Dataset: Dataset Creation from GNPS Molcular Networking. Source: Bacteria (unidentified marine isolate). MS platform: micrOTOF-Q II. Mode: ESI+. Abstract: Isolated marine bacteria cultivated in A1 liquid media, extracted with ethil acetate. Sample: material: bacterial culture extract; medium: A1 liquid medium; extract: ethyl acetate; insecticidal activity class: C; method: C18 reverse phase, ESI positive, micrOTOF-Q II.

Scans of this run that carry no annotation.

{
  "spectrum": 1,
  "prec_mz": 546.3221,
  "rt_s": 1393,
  "peaks": [[105.0702, 3], [107.0820, 3], [109.1293, 1], [119.0736, 2], [121.0925, 2], [129.0571, 5], [130.0654, 5], [133.0508, 3], [159.1183, 1], [259.1714, 1], [261.1406, 1], [274.1077, 2], [323.2601, 1], [329.2199, 1], [348.1057, 1], [373.2768, 3], [423.1950, 1], [446.2790, 1], [478.3141, 2], [482.2849, 1], [496.2440, 1], [500.3279, 1], [513.2354, 1], [518.3279, 2], [519.3151, 1], [543.3245, 2], [544.3004, 17], [546.3213, 100]]
}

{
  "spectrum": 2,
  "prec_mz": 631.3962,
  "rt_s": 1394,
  "peaks": [[95.0833, 6], [105.0689, 100], [106.0724, 9], [109.1001, 7], [119.0748, 5], [131.0844, 8], [269.1067, 6], [277.1748, 6], [286.7045, 4], [291.2346, 18], [295.1408, 5], [304.1039, 5], [307.2508, 6], [309.1952, 7], [317.7606, 5], [331.1903, 5], [338.0997, 6], [344.6859, 5], [359.2132, 5], [395.3298, 4], [475.3951, 5], [545.3013, 7], [577.3729, 5], [591.3502, 7], [595.3847, 5], [613.2893, 5], [628.3262, 6], [629.3956, 10]]
}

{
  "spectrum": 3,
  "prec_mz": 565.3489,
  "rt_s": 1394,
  "peaks": [[92.0571, 13], [105.0705, 100], [109.0948, 25], [118.0782, 13], [130.0621, 24], [142.0626, 13], [146.0965, 13], [255.2230, 13], [268.0615, 12], [275.1537, 15], [291.2345, 30], [292.2401, 16], [315.1768, 13], [337.1353, 16], [339.2682, 17], [355.2567, 13], [357.2786, 95], [358.2773, 27], [369.2332, 13], [373.2129, 22], [388.2579, 13], [529.3397, 14], [532.3652, 19], [546.3377, 18], [547.3054, 18], [562.3864, 14], [563.3265, 23], [565.3476, 40]]
}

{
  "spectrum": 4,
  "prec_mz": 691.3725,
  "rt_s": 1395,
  "peaks": [[95.0573, 40], [105.0779, 32], [133.0957, 46], [272.1261, 44], [281.2196, 38], [291.2429, 100], [292.2525, 54], [315.2566, 34], [345.2948, 44], [351.0806, 36], [353.2310, 44], [357.1716, 34], [373.1283, 32], [383.1384, 46], [398.1166, 32], [415.2950, 46], [416.3023, 86], [417.3160, 43], [422.1031, 32], [495.4176, 35], [502.3174, 39], [529.3211, 64], [530.3395, 58], [549.4767, 32], [623.0167, 44], [628.3524, 33], [672.3895, 41], [689.3549, 71]]
}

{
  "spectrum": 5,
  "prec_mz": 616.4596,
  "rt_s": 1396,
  "peaks": [[105.0775, 9], [107.0853, 7], [110.0597, 5], [123.0749, 5], [133.0905, 7], [273.1421, 5], [283.2058, 5], [292.2436, 6], [313.2260, 5], [317.2418, 6], [339.2451, 8], [342.1826, 5], [353.2337, 10], [397.2592, 6], [415.2478, 6], [448.1400, 6], [459.2948, 14], [460.2951, 19], [511.3815, 8], [555.3959, 9], [599.4370, 70], [600.4313, 37], [601.3841, 8], [602.4522, 5], [613.4283, 14], [613.9204, 5], [614.3970, 16], [616.4600, 100]]
}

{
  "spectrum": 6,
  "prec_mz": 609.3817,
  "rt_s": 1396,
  "peaks": [[91.0516, 4], [97.0266, 5], [105.0683, 100], [106.0717, 18], [107.0678, 5], [109.0647, 4], [121.0616, 5], [130.0628, 4], [265.1590, 4], [291.2430, 9], [307.1612, 3], [309.1970, 6], [319.2165, 5], [335.2045, 4], [353.2392, 6], [358.2805, 4], [374.2264, 8], [397.2888, 9], [415.3045, 10], [461.0836, 5], [462.0329, 5], [476.1652, 4], [555.3637, 4], [557.3428, 4], [573.3821, 4], [606.3328, 3], [607.3765, 8], [609.3746, 4]]
}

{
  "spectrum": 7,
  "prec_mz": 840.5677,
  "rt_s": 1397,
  "peaks": [[121.0603, 25], [122.0630, 26], [130.0340, 26], [143.0308, 26], [253.0918, 24], [262.1061, 25], [267.0831, 23], [275.1213, 22], [276.0161, 28], [278.2234, 45], [291.2403, 30], [313.2796, 27], [342.2973, 22], [361.1837, 29], [365.3209, 26], [371.0511, 24], [397.3085, 35], [413.1593, 23], [473.3113, 23], [499.3706, 30], [532.1472, 23], [565.5220, 25], [660.5250, 23], [691.3799, 32], [761.1881, 28], [790.6097, 22], [823.5486, 22], [840.5651, 100]]
}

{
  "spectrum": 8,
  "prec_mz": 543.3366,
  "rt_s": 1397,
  "peaks": [[103.0428, 9], [105.0701, 100], [106.0811, 8], [109.0587, 6], [121.0678, 9], [133.0850, 4], [270.0495, 6], [291.2403, 6], [292.0475, 4], [298.1533, 5], [327.2226, 9], [337.2340, 7], [355.2667, 7], [357.2548, 8], [358.2797, 6], [372.2567, 7], [373.2155, 9], [387.1409, 6], [426.1018, 4], [445.2619, 7], [455.1994, 5], [489.2709, 6], [493.3400, 7], [506.3461, 6], [523.3490, 13], [525.3674, 4], [541.3624, 16], [543.3329, 30]]
}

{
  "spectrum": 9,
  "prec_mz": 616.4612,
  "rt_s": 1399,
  "peaks": [[105.0652, 3], [133.0865, 4], [268.1189, 9], [269.1176, 4], [273.2364, 12], [281.1255, 4], [282.1235, 4], [295.1431, 7], [361.2902, 4], [371.2179, 7], [393.2544, 3], [402.1800, 11], [403.1948, 5], [416.1912, 4], [417.1878, 3], [441.2754, 5], [459.2838, 18], [479.3597, 30], [480.3658, 24], [511.3763, 4], [555.4053, 5], [563.3650, 3], [599.4356, 67], [600.4348, 28], [601.4430, 3], [613.4216, 91], [614.4220, 89], [616.4603, 100]]
}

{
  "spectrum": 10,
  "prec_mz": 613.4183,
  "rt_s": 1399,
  "peaks": [[105.0637, 2], [133.0792, 1], [268.1189, 4], [273.2481, 1], [281.1242, 1], [282.1432, 1], [295.1344, 1], [297.1832, 1], [309.1686, 1], [323.1833, 1], [327.2258, 1], [337.1934, 2], [402.1763, 5], [403.1796, 1], [407.2721, 1], [415.3048, 2], [416.1906, 2], [443.2226, 1], [459.2769, 3], [479.3630, 30], [480.3637, 8], [481.3780, 1], [521.3682, 1], [555.4121, 1], [599.4350, 13], [600.4379, 1], [611.2663, 1], [613.4196, 100]]
}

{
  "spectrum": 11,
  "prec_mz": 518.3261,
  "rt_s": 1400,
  "peaks": [[91.0471, 5], [95.0454, 4], [99.0203, 5], [103.0511, 5], [105.0658, 19], [108.0918, 4], [109.0991, 4], [117.0698, 4], [121.1028, 6], [126.0366, 23], [133.0858, 3], [270.0823, 14], [288.0921, 16], [291.2369, 3], [337.2588, 4], [344.0692, 3], [353.2365, 8], [355.2695, 6], [371.2559, 3], [482.3080, 15], [483.3220, 10], [484.3112, 4], [490.1695, 4], [500.3188, 100], [501.3300, 35], [502.3152, 11], [515.3272, 4], [516.3129, 4]]
}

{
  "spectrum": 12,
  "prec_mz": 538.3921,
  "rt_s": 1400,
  "peaks": [[95.0836, 35], [99.0761, 21], [107.0765, 30], [130.0471, 26], [270.0253, 29], [281.2101, 32], [283.2019, 20], [289.2126, 22], [292.2794, 21], [309.1780, 23], [329.2828, 22], [340.2687, 22], [353.2392, 61], [354.2503, 28], [355.2545, 23], [357.2759, 43], [371.2636, 98], [372.2580, 43], [399.2860, 33], [457.3612, 100], [458.3749, 35], [484.3578, 33], [485.3693, 29], [501.2914, 20], [504.3159, 23], [522.3167, 34], [523.4624, 21], [536.3096, 47]]
}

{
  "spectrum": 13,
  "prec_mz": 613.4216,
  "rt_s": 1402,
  "peaks": [[268.1176, 3], [281.1249, 1], [282.1367, 2], [295.1429, 1], [296.1436, 1], [309.1581, 1], [337.1828, 1], [402.1785, 4], [403.1817, 1], [415.1870, 2], [416.1958, 1], [429.2006, 1], [479.3620, 28], [480.3659, 9], [481.3691, 2], [507.3467, 1], [599.4304, 2], [613.4197, 100]]
}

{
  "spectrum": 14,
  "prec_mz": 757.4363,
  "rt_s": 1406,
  "peaks": [[98.9786, 2], [109.0956, 2], [110.1006, 1], [124.9984, 1], [145.0431, 3], [184.0723, 4], [281.2179, 1], [349.2512, 2], [355.2553, 2], [371.2535, 1], [400.2953, 1], [415.3063, 1], [431.1516, 3], [432.1597, 2], [436.3221, 2], [443.2706, 6], [444.2871, 2], [493.3320, 2], [495.3159, 2], [511.3187, 2], [538.3719, 4], [539.3791, 4], [595.3904, 8], [596.3755, 2], [597.3856, 3], [754.4909, 4], [755.5034, 3], [757.4372, 100]]
}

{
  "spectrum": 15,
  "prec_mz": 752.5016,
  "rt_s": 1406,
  "peaks": [[95.0796, 5], [97.0267, 4], [121.0892, 4], [273.2489, 6], [274.2670, 4], [291.2674, 39], [292.2776, 11], [345.2679, 5], [357.2802, 4], [371.2763, 4], [375.2857, 12], [376.2841, 5], [381.2766, 4], [399.2903, 25], [400.2904, 10], [417.2993, 61], [418.3018, 16], [435.3074, 57], [436.3160, 15], [453.3291, 4], [502.3669, 3], [519.3665, 26], [520.3662, 7], [537.3792, 100], [538.3794, 40], [539.3819, 7], [735.4843, 13], [736.4925, 6]]
}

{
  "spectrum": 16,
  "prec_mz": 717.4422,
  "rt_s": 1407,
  "peaks": [[100.0785, 26], [127.0363, 38], [129.1107, 21], [274.2636, 40], [291.2620, 100], [292.2441, 33], [293.1985, 29], [327.2317, 21], [349.1822, 21], [357.2223, 22], [371.2405, 23], [376.2832, 38], [388.2665, 31], [399.2781, 23], [399.4114, 27], [417.2957, 66], [431.3145, 24], [443.2606, 59], [451.2884, 27], [453.3106, 37], [519.3468, 21], [521.3506, 28], [537.4007, 30], [539.3387, 24], [683.3431, 25], [697.1459, 23], [698.4894, 46], [715.4088, 56]]
}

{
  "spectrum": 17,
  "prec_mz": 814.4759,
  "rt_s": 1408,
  "peaks": [[109.1022, 4], [111.0668, 4], [247.1880, 4], [293.2892, 16], [294.2803, 5], [351.0971, 5], [351.2754, 5], [355.2637, 26], [356.2737, 16], [359.2921, 6], [361.2990, 4], [371.2594, 5], [377.3029, 4], [378.3629, 4], [389.3004, 4], [391.2491, 4], [420.3596, 5], [455.3358, 100], [456.3401, 64], [457.3370, 24], [501.3401, 4], [743.5201, 4], [757.4219, 5], [762.5303, 8], [763.5328, 4], [797.5475, 4], [798.5239, 4], [799.5540, 7]]
}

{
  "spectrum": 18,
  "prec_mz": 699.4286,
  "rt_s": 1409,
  "peaks": [[109.1052, 21], [123.0742, 26], [291.2600, 53], [292.2641, 21], [327.1764, 28], [329.2852, 22], [333.2881, 27], [339.2691, 20], [345.2690, 28], [346.2845, 21], [347.2722, 21], [355.2567, 22], [371.2722, 36], [381.2739, 38], [387.2747, 20], [393.2716, 25], [399.2893, 83], [400.2932, 36], [411.3102, 23], [417.2987, 100], [426.2149, 20], [427.2836, 20], [435.3057, 84], [437.3426, 19], [537.3614, 49], [663.3690, 26], [667.4457, 19], [697.3719, 27]]
}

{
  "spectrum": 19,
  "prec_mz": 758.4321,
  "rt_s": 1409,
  "peaks": [[91.0483, 33], [104.1024, 28], [184.0678, 25], [263.0945, 23], [281.0965, 41], [296.1989, 22], [317.1402, 18], [326.7148, 19], [335.2245, 17], [361.0500, 22], [369.2607, 22], [387.2739, 66], [415.2936, 43], [427.2912, 17], [431.1513, 46], [448.0765, 17], [453.2166, 20], [473.2867, 18], [477.1819, 21], [493.3105, 25], [512.3361, 27], [520.3330, 19], [543.3330, 18], [595.3883, 100], [596.3986, 19], [721.4666, 22], [756.5217, 30], [756.7520, 20]]
}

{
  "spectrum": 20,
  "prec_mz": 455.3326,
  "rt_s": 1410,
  "peaks": [[91.0524, 22], [93.0656, 22], [105.0690, 43], [108.0857, 27], [119.0857, 36], [121.0930, 20], [122.0572, 20], [130.0642, 20], [139.0801, 20], [251.1791, 20], [271.1526, 23], [283.0666, 21], [293.2783, 100], [311.1866, 20], [313.1024, 20], [343.2707, 29], [355.2446, 20], [361.1881, 39], [383.0701, 20], [396.2761, 37], [399.2596, 22], [401.2938, 37], [403.3735, 20], [407.2386, 20], [424.3000, 23], [438.3649, 20], [453.2425, 20], [453.3557, 25]]
}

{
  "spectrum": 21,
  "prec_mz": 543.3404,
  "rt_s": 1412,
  "peaks": [[103.0480, 4], [105.0680, 100], [106.0698, 12], [121.0573, 2], [131.1012, 2], [133.0792, 3], [291.2163, 2], [292.0504, 4], [297.0814, 2], [301.2547, 3], [307.2575, 5], [313.2113, 5], [335.2565, 3], [353.2454, 3], [355.2267, 3], [357.2825, 2], [370.1832, 2], [373.2230, 4], [419.2385, 2], [444.1795, 2], [451.0704, 2], [473.2740, 3], [540.2571, 3], [541.3188, 4], [543.3475, 5]]
}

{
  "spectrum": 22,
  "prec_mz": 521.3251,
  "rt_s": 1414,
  "peaks": [[103.0549, 2], [105.0685, 100], [106.0727, 10], [130.0742, 2], [131.0840, 3], [133.0841, 3], [269.1570, 3], [270.0697, 10], [288.0840, 16], [289.0829, 2], [300.0801, 2], [313.1743, 3], [343.1682, 2], [354.2284, 2], [357.2808, 3], [358.2623, 3], [404.1385, 2], [483.2938, 2], [485.3186, 3], [519.3190, 2]]
}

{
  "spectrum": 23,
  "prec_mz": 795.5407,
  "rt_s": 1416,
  "peaks": [[148.0830, 4], [283.1925, 4], [299.1924, 4], [313.1008, 9], [314.1206, 4], [328.7480, 6], [335.2385, 15], [336.2307, 9], [353.2486, 30], [354.2458, 10], [355.2610, 6], [371.2583, 100], [372.2624, 25], [373.2734, 30], [374.2570, 6], [389.2716, 12], [551.2817, 6], [586.3156, 4], [675.2623, 4], [689.1902, 4], [741.5063, 6], [753.9612, 4], [759.5217, 15], [760.5157, 9], [761.5320, 20], [762.5229, 4], [778.5172, 7], [795.5393, 17]]
}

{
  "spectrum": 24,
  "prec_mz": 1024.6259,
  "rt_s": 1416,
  "peaks": [[95.0455, 3], [105.0698, 59], [106.0675, 3], [113.0617, 3], [117.0849, 4], [121.0701, 6], [133.0881, 6], [266.1014, 5], [269.1436, 4], [313.0967, 5], [325.1009, 3], [373.2115, 6], [374.2190, 5], [521.2045, 3], [525.1957, 3], [537.3557, 3], [539.3405, 3], [546.2614, 4], [583.3098, 3], [600.1486, 4], [602.3344, 3], [603.2775, 3], [619.3998, 5], [655.2901, 4], [868.4927, 4], [1007.5837, 4], [1008.5756, 5], [1024.6149, 100]]
}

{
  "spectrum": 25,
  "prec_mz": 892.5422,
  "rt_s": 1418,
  "peaks": [[100.1053, 31], [105.0694, 100], [121.0918, 27], [130.0774, 31], [295.0854, 35], [297.0822, 24], [310.0956, 29], [313.1208, 38], [314.1203, 29], [337.2428, 28], [338.0909, 26], [372.0202, 28], [372.3943, 26], [411.3717, 27], [467.1376, 31], [467.2833, 29], [470.1288, 24], [494.3522, 29], [495.2463, 27], [500.1747, 26], [581.3523, 28], [685.1418, 27], [712.6765, 31], [754.1639, 26], [757.4681, 24], [792.1788, 31], [811.3858, 28], [836.5211, 26]]
}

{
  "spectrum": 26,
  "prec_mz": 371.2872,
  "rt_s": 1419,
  "peaks": [[91.0483, 71], [97.0606, 34], [105.0626, 32], [107.0770, 19], [119.0778, 33], [121.1001, 22], [123.0808, 23], [131.0871, 20], [135.0774, 22], [143.0797, 27], [147.0570, 20], [261.2123, 20], [263.2172, 26], [279.2357, 81], [291.2166, 21], [315.1840, 23], [324.3204, 85], [325.3256, 41], [335.2375, 37], [337.2587, 38], [350.2383, 23], [351.0844, 23], [353.2737, 100], [354.3037, 24], [355.2647, 30], [369.1870, 35], [369.2870, 20], [369.3899, 48]]
}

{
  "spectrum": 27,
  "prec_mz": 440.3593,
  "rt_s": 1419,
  "peaks": [[90.0604, 11], [91.0557, 22], [101.0553, 17], [125.1039, 11], [131.1122, 14], [133.0798, 24], [183.0756, 14], [269.1910, 20], [283.1698, 38], [284.1620, 12], [288.1962, 10], [295.2345, 13], [296.1369, 11], [305.2285, 12], [324.0804, 21], [355.2634, 12], [359.0614, 10], [379.3086, 15], [395.1616, 11], [403.2684, 11], [406.3086, 13], [407.2819, 12], [408.2564, 11], [423.3268, 100], [423.4730, 12], [424.3187, 24], [438.2755, 11], [438.4619, 40]]
}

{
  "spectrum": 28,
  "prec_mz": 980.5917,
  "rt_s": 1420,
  "peaks": [[103.0529, 9], [105.0691, 98], [106.0723, 16], [133.0791, 8], [191.1119, 10], [269.1487, 18], [271.2408, 6], [274.1524, 6], [288.0905, 6], [301.1681, 11], [309.2014, 6], [315.1050, 11], [333.0462, 6], [373.2125, 7], [374.2244, 6], [381.1995, 6], [385.2685, 6], [395.0898, 6], [395.2184, 5], [553.2813, 6], [590.4427, 6], [591.3195, 6], [905.9185, 7], [964.6178, 11], [965.5372, 18], [966.5554, 6], [978.9218, 6], [980.5894, 100]]
}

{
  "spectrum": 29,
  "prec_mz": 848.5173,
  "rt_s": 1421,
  "peaks": [[97.0321, 18], [105.0671, 100], [119.0831, 29], [131.0857, 25], [274.6957, 21], [296.3068, 20], [313.1077, 51], [326.9629, 16], [340.3009, 15], [361.3179, 16], [371.1021, 20], [372.0938, 22], [423.3052, 21], [425.2916, 15], [430.0627, 17], [445.1187, 16], [471.3147, 16], [481.1689, 17], [491.9309, 16], [504.0977, 16], [541.3969, 16], [553.9338, 15], [561.3781, 16], [603.3217, 30], [813.6658, 17], [827.9653, 19], [832.4878, 55], [833.5053, 16]]
}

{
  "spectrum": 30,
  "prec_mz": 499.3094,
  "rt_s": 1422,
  "peaks": [[103.0456, 7], [105.0683, 100], [106.0724, 12], [107.0543, 13], [109.0688, 4], [117.0948, 8], [125.0660, 7], [130.0366, 7], [133.0893, 6], [143.0879, 4], [263.2743, 4], [269.1458, 7], [295.2461, 6], [327.2765, 6], [337.2521, 9], [353.2050, 4], [355.2581, 11], [373.2227, 5], [401.2056, 5], [437.2552, 8], [447.1598, 4], [447.3268, 4], [479.3249, 17], [480.1403, 4], [480.3232, 13], [481.3048, 4], [496.3540, 5], [497.3054, 9]]
}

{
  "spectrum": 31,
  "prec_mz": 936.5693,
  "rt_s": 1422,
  "peaks": [[105.0681, 67], [107.0628, 100], [123.0598, 61], [133.0846, 72], [149.0919, 74], [278.2080, 61], [301.0989, 65], [313.1422, 70], [320.0637, 58], [327.2208, 65], [331.1801, 86], [351.2098, 68], [363.2345, 63], [371.2540, 89], [382.1262, 68], [385.2275, 60], [431.2608, 68], [449.1906, 61], [462.1725, 79], [475.2295, 61], [524.1384, 67], [558.3271, 74], [669.2966, 67], [784.4433, 63], [826.5481, 70], [906.4153, 63], [921.5386, 61], [922.5197, 75]]
}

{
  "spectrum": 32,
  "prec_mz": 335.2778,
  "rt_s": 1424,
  "peaks": [[95.0870, 52], [96.0906, 46], [97.0176, 60], [105.0657, 17], [109.0972, 36], [119.0870, 48], [130.0403, 54], [232.0849, 23], [234.0978, 19], [254.9117, 31], [275.2088, 52], [279.8138, 6], [280.1609, 16], [280.2502, 5], [280.9074, 10], [281.2241, 100], [281.9847, 27], [282.1379, 6], [287.2063, 38], [289.1361, 50], [294.9860, 37], [299.2272, 98], [299.9409, 17], [301.1012, 20], [316.9872, 23]]
}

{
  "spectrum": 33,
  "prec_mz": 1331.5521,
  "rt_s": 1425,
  "peaks": [[155.0652, 5], [329.1385, 2], [345.1494, 5], [346.1683, 3], [355.2490, 3], [432.1936, 3], [499.2116, 2], [517.2349, 2], [711.2628, 3], [729.3087, 3], [777.3507, 3], [784.6000, 2], [797.3080, 6], [801.6121, 3], [806.5607, 6], [807.5655, 3], [815.3362, 5], [883.3464, 3], [901.3553, 2], [969.4122, 5], [1056.3885, 3], [1073.4199, 3], [1142.4542, 3], [1245.4857, 2], [1327.6089, 3], [1328.6041, 13], [1329.6493, 6], [1331.5563, 100]]
}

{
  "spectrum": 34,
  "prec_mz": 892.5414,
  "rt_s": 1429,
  "peaks": [[105.0733, 90], [106.0692, 58], [131.0753, 51], [137.0421, 56], [272.7425, 73], [277.1974, 62], [281.1039, 49], [286.1616, 65], [288.0874, 70], [356.2425, 49], [361.2467, 63], [368.1483, 47], [380.2626, 61], [408.3984, 76], [413.3508, 47], [432.1357, 67], [432.3442, 51], [436.2449, 52], [487.2041, 66], [496.1171, 49], [519.2919, 56], [537.3038, 49], [549.3404, 100], [585.2075, 49], [708.5212, 51], [772.4948, 67], [876.4968, 59], [877.5033, 89]]
}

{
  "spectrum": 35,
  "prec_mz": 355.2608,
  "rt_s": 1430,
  "peaks": [[91.0470, 8], [93.0776, 3], [95.0812, 5], [103.0546, 3], [105.0669, 13], [107.0905, 8], [109.0986, 7], [117.0802, 7], [119.0830, 15], [133.1032, 6], [144.0827, 3], [145.1099, 6], [149.0153, 4], [261.1873, 5], [271.1683, 7], [272.1334, 3], [276.2121, 5], [292.1359, 3], [295.2325, 4], [299.1797, 5], [301.1842, 3], [319.2240, 6], [321.2121, 3], [337.2558, 5], [338.0904, 4], [338.2213, 3], [339.0804, 3], [355.2639, 100]]
}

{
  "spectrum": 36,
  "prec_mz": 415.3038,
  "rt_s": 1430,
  "peaks": [[95.0790, 21], [97.0949, 18], [102.0511, 20], [105.0323, 21], [107.0797, 18], [109.0566, 17], [128.0563, 20], [131.0845, 23], [141.0535, 19], [269.2498, 22], [270.0815, 35], [277.1310, 38], [277.1996, 20], [291.1783, 21], [295.2355, 16], [299.1894, 16], [302.0948, 77], [313.1972, 25], [319.2053, 19], [323.9716, 16], [337.2681, 19], [339.2636, 19], [357.2689, 30], [379.2686, 19], [395.1212, 19], [397.1077, 19], [397.3052, 100], [398.3361, 25]]
}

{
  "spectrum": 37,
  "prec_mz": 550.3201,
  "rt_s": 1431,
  "peaks": [[91.0494, 11], [92.0559, 7], [105.0652, 9], [109.1007, 12], [133.0855, 7], [265.1726, 7], [289.2686, 6], [303.1906, 6], [322.2767, 6], [335.2359, 10], [355.2614, 14], [356.2728, 7], [357.2700, 20], [358.2628, 8], [413.2638, 88], [414.2713, 29], [415.3093, 10], [431.2604, 6], [434.0781, 11], [443.2928, 7], [498.4036, 7], [499.3589, 11], [513.3643, 21], [515.3212, 9], [534.3137, 6], [547.3693, 10], [548.3661, 11], [550.3216, 100]]
}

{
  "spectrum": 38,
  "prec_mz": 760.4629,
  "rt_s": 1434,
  "peaks": [[105.0675, 33], [106.0691, 5], [121.0632, 4], [133.0970, 4], [148.0732, 3], [184.0853, 7], [309.1924, 4], [311.1871, 3], [327.1988, 5], [337.2329, 3], [371.2185, 3], [373.2492, 5], [395.2930, 3], [417.2641, 4], [443.2858, 4], [444.2925, 4], [465.2523, 7], [501.2799, 3], [513.2493, 4], [547.3637, 3], [589.3635, 3], [639.3810, 8], [743.4377, 21], [744.4348, 16], [745.4214, 3], [757.4066, 3], [758.5578, 100], [760.4626, 73]]
}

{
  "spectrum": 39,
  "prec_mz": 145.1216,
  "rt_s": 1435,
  "peaks": [[112.0194, 22], [113.0226, 100], [113.1859, 9]]
}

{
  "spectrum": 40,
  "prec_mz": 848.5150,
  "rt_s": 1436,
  "peaks": [[105.0708, 100], [106.0729, 10], [119.0858, 4], [147.0760, 10], [217.9445, 5], [274.1257, 5], [281.0551, 4], [285.0296, 5], [296.1450, 4], [299.2416, 7], [331.0476, 5], [372.1017, 4], [373.2161, 6], [429.2647, 10], [431.2451, 5], [443.2695, 9], [446.1431, 4], [533.3500, 5], [538.3055, 5], [550.3274, 4], [552.2996, 5], [603.3123, 13], [666.5319, 4], [728.4280, 6], [831.4893, 8], [832.4962, 52], [833.4829, 16], [848.5220, 31]]
}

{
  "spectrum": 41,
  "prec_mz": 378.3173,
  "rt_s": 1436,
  "peaks": [[91.0495, 22], [93.0661, 8], [105.0750, 9], [117.0665, 9], [119.0992, 9], [120.0873, 8], [123.0793, 11], [144.0911, 8], [145.1228, 51], [146.1239, 9], [150.1398, 7], [256.0283, 8], [271.2039, 36], [272.2118, 23], [283.2459, 12], [285.0850, 11], [317.2753, 8], [319.1882, 9], [325.2556, 26], [326.2392, 16], [333.1273, 7], [341.2479, 11], [343.2576, 100], [344.2573, 26], [361.2973, 18], [362.3088, 8], [376.2206, 19], [376.3838, 10]]
}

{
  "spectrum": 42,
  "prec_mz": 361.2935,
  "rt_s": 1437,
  "peaks": [[97.0591, 8], [100.1050, 11], [105.0334, 100], [105.9751, 3], [106.0406, 4], [108.0802, 11], [109.8732, 3], [112.8932, 4], [113.0925, 11], [119.0797, 10], [151.0788, 10], [170.2052, 4], [251.1727, 3], [270.2413, 5], [271.1970, 17], [281.2077, 7], [285.2003, 9], [287.1973, 8], [288.2193, 11], [295.1558, 8], [303.1878, 10], [309.1324, 10], [326.1274, 8], [342.0990, 10], [343.2762, 8], [344.1836, 6], [344.9222, 5], [345.2961, 13]]
}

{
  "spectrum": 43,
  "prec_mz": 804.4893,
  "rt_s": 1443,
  "peaks": [[101.0494, 3], [105.0696, 72], [106.0777, 6], [107.1407, 3], [121.0660, 4], [127.0425, 3], [129.0819, 4], [151.0031, 3], [269.1714, 4], [313.2110, 3], [327.2945, 7], [328.2945, 3], [345.2994, 17], [346.1768, 5], [346.3040, 4], [417.2578, 4], [425.1016, 3], [503.3835, 4], [505.3018, 4], [638.3615, 4], [639.4332, 4], [683.3934, 15], [684.4031, 6], [692.4431, 4], [787.4606, 27], [788.4558, 44], [789.4633, 16], [804.4820, 100]]
}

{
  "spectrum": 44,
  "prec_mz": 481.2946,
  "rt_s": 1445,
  "peaks": [[91.0480, 45], [97.0654, 14], [105.0652, 31], [107.0747, 14], [109.0995, 34], [110.0531, 24], [111.1183, 13], [133.0941, 16], [135.1219, 13], [263.2534, 26], [264.2360, 28], [281.2480, 28], [282.2425, 22], [290.1888, 13], [299.2736, 15], [314.6733, 16], [335.2292, 30], [345.2451, 18], [355.2589, 17], [363.2463, 100], [364.2560, 19], [365.1385, 16], [365.2219, 18], [378.1747, 20], [417.3035, 67], [445.2970, 15], [463.2702, 20], [479.3548, 41]]
}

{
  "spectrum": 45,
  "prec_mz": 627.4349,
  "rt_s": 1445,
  "peaks": [[91.0486, 2], [105.0689, 4], [147.1149, 2], [269.1142, 2], [281.1214, 2], [282.1366, 2], [283.1952, 1], [295.1508, 2], [307.2679, 2], [308.2639, 2], [323.1869, 1], [327.2343, 1], [380.2393, 2], [402.1850, 4], [403.1867, 1], [415.1902, 2], [429.1918, 2], [493.3784, 22], [494.3832, 9], [495.3817, 2], [501.3741, 2], [507.2937, 2], [579.3929, 2], [608.4095, 1], [611.3424, 4], [624.4736, 2], [625.3615, 1], [627.4342, 100]]
}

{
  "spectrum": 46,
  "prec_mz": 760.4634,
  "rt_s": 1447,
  "peaks": [[103.0522, 4], [105.0680, 67], [106.0725, 5], [121.0670, 3], [131.0701, 2], [133.0894, 2], [147.0812, 2], [184.0818, 2], [269.1515, 3], [309.1852, 3], [313.1766, 2], [329.1929, 2], [335.2362, 2], [353.2431, 2], [371.2515, 2], [373.2191, 7], [375.2167, 2], [417.2426, 3], [418.2495, 2], [535.2906, 2], [551.3380, 2], [639.3698, 15], [640.3665, 4], [743.4348, 38], [744.4372, 23], [745.4476, 3], [758.5676, 44], [760.4632, 100]]
}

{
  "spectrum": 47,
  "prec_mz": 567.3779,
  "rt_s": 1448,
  "peaks": [[103.0828, 5], [107.0768, 9], [144.0800, 91], [145.0769, 5], [201.1142, 4], [293.2241, 5], [315.2454, 5], [333.1157, 4], [353.2505, 12], [354.2490, 7], [355.2584, 5], [371.2521, 9], [373.2856, 4], [408.1233, 4], [431.2599, 5], [496.3170, 5], [497.2845, 8], [514.3391, 58], [515.3393, 31], [516.3257, 8], [531.3616, 5], [532.3535, 7], [532.5331, 4], [533.3597, 10], [550.3555, 100], [550.5310, 9], [551.3612, 43], [552.3738, 7]]
}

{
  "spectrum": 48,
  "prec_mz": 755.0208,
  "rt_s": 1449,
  "peaks": [[105.0648, 15], [133.0869, 15], [184.0804, 25], [275.2742, 16], [293.2834, 14], [312.2731, 12], [329.2847, 15], [333.2188, 14], [345.2727, 12], [353.7758, 14], [365.2460, 12], [381.3388, 12], [382.3291, 14], [389.2897, 15], [427.3704, 14], [505.2939, 14], [521.3573, 13], [557.4383, 14], [735.4733, 26], [736.4825, 23], [737.0045, 20], [737.4974, 17], [738.0123, 13], [738.5004, 23], [752.3048, 13], [752.5198, 93], [753.5130, 100], [755.0118, 25]]
}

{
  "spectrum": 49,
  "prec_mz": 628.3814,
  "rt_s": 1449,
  "peaks": [[97.0228, 5], [99.0442, 3], [105.0659, 21], [109.0979, 5], [123.1046, 2], [267.2667, 10], [268.2662, 5], [307.2650, 2], [351.2808, 3], [374.2189, 3], [393.3026, 2], [403.2282, 9], [404.2309, 4], [411.3057, 14], [412.3290, 3], [429.3191, 100], [430.3232, 32], [431.3239, 7], [457.3215, 2], [493.3797, 13], [494.3959, 5], [507.2926, 16], [508.3001, 6], [611.3469, 10], [611.5214, 2], [612.3619, 5], [626.2300, 2], [626.3803, 5]]
}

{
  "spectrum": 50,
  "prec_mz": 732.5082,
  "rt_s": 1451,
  "peaks": [[109.0999, 14], [133.0859, 22], [293.2786, 23], [295.6933, 14], [307.2610, 100], [307.3790, 15], [308.2697, 17], [311.2728, 37], [312.2780, 16], [317.7012, 19], [325.2714, 19], [329.2863, 20], [331.7644, 18], [353.7780, 19], [367.9985, 12], [371.2655, 13], [381.3274, 13], [397.2448, 14], [413.1494, 11], [451.3025, 15], [535.3549, 34], [553.3674, 44], [591.5477, 26], [592.5361, 23], [714.9909, 17], [717.5255, 12], [730.4134, 16], [730.5261, 14]]
}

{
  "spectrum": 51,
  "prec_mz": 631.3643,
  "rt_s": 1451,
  "peaks": [[105.0665, 5], [107.0507, 2], [268.2719, 2], [291.0701, 2], [311.2506, 2], [323.2669, 2], [338.1665, 2], [341.2512, 2], [349.0926, 2], [395.2611, 2], [403.2105, 3], [413.2994, 2], [431.3306, 4], [432.3346, 2], [487.1757, 2], [493.3752, 2], [494.3719, 6], [507.2810, 2], [508.3190, 3], [562.3731, 2], [611.3587, 8], [613.3637, 3], [614.3633, 2], [627.4207, 2], [628.4400, 25], [629.2337, 3], [629.4237, 19], [631.3644, 100]]
}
